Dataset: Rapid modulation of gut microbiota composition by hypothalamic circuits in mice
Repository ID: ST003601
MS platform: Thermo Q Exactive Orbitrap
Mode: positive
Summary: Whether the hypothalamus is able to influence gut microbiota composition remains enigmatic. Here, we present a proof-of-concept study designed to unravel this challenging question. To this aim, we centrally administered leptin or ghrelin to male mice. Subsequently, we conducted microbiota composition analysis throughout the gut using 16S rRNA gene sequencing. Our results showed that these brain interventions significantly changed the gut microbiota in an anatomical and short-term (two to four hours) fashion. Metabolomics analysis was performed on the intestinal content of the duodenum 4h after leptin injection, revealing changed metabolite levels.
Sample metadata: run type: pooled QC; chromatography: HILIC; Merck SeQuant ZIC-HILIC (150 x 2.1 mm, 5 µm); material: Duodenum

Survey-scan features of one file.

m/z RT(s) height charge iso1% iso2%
173.043 1030 3.0e4 - - -
113.107 1030 2.7e4 - - -
75.057 1030 2.4e4 - - -
129.074 1030 2.2e4 - - -
74.060 1033 7.2e5 - - -
123.055 1033 5.6e5 - - -
257.124 1033 1.7e5 - - -
89.071 1033 1.1e5 - - -
241.129 1033 4.5e4 - - -
227.916 1033 4.3e4 - - -
291.032 1033 3.4e4 - - -
156.113 1033 2.4e4 - - -
299.183 1033 2.0e4 - - -
62.060 1037 6.1e5 - - -
118.066 1037 1.5e5 - - -
114.055 1037 6.5e4 - - -
164.920 1037 5.8e4 - - -
114.099 1037 5.2e4 - - -
114.035 1037 4.2e4 - - -
128.143 1037 2.4e4 - - -
216.196 1037 2.4e4 - - -
137.107 1037 2.4e4 - - -
662.570 1037 2.3e4 - - -
144.138 1037 2.2e4 - - -
136.112 1037 1.9e4 - - -
139.123 1037 1.9e4 - - -
133.097 1040 6.0e5 1 6 -
128.071 1040 3.4e5 - - -
114.062 1040 1.6e5 - - -
192.102 1040 3.3e4 - - -
202.180 1040 3.1e4 - - -
145.097 1040 2.4e4 - - -
208.133 1040 2.4e4 - - -
106.039 1040 2.2e4 - - -
189.160 1043 5.7e5 - - -
227.139 1043 3.1e4 - - -
168.113 1043 2.8e4 - - -
137.983 1043 2.8e4 - - -
226.951 1043 2.7e4 - - -
195.113 1043 2.2e4 - - -
225.123 1043 2.1e4 - - -
123.055 1050 5.1e5 - - -
95.063 1050 3.3e4 - - -
109.072 1050 2.6e4 - - -
170.129 1050 2.4e4 - - -
158.964 1053 7.9e4 - - -
83.068 1053 4.4e4 - - -
112.039 1056 2.1e4 - - -
288.228 1059 9.0e4 - - -
243.109 1059 7.3e4 - - -
186.087 1059 2.8e4 - - -
126.128 1059 2.5e4 - - -
138.043 1059 2.0e4 - - -
213.098 1062 2.3e5 - - -
142.948 1062 1.0e5 - - -
270.119 1062 8.2e4 - - -
153.113 1062 6.1e4 - - -
145.097 1062 3.2e4 - - -
158.912 1062 2.4e4 - - -
123.971 1062 2.4e4 - - -
158.922 1062 2.3e4 - - -
163.133 1062 2.2e4 - - -
165.112 1062 2.0e4 - - -
184.108 1069 2.4e4 - - -
104.071 1072 7.8e5 - - -
243.941 1072 3.0e4 - - -
183.975 1072 2.6e4 - - -
174.149 1072 2.5e4 - - -
246.156 1075 1.7e5 - - -
636.553 1078 2.1e4 - - -
151.626 1082 8.3e5 2 17 -
90.977 1082 1.4e5 - - -
302.243 1082 5.0e4 - - -
198.004 1082 2.2e4 - - -
438.321 1082 2.1e4 - - -
276.166 1085 2.1e5 - - -
85.076 1085 2.3e4 - - -
134.045 1085 2.2e4 - - -
170.165 1088 3.4e5 - - -
72.081 1088 3.2e5 - - -
349.208 1088 8.0e4 - - -
189.135 1091 4.9e5 - - -
305.182 1091 3.8e4 - - -
121.084 1091 3.3e4 - - -
225.207 1091 2.1e4 - - -
186.124 1091 2.1e4 - - -
76.039 1098 8.9e5 - - -
218.150 1098 2.9e5 - - -
240.132 1098 7.0e4 - - -
81.025 1098 3.9e4 - - -
171.113 1098 3.3e4 - - -
141.983 1098 2.6e4 - - -
215.980 1098 2.4e4 - - -
159.124 1098 2.0e4 - - -
199.917 1101 3.0e4 - - -
250.972 1101 3.0e4 - - -
95.064 1101 2.9e4 - - -
226.165 1101 2.8e4 - - -
376.341 1101 2.3e4 - - -
251.185 1101 2.1e4 - - -
